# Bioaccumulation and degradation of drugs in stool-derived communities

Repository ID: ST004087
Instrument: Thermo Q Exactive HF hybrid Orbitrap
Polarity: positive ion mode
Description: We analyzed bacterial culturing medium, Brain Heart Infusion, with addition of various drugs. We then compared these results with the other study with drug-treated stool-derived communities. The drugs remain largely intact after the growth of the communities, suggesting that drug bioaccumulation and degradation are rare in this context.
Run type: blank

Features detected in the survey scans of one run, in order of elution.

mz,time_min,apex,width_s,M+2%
495.814,3.71,5.0e4,16,-
213.077,3.71,3.1e4,7,-
648.462,3.72,5.2e4,7,-
251.889,3.72,4.0e4,16,-
232.114,3.72,3.1e4,4,-
210.185,3.72,3.0e4,5,-
120.091,3.73,3.7e4,4,-
330.170,3.73,3.4e4,2,-
214.035,3.73,9.0e4,2,-
148.112,3.73,4.1e4,4,-
88.022,3.73,3.6e4,2,-
211.962,3.74,3.6e4,7,-
216.160,3.74,3.3e4,3,-
109.102,3.75,3.1e4,2,-
183.102,3.75,3.8e4,4,-
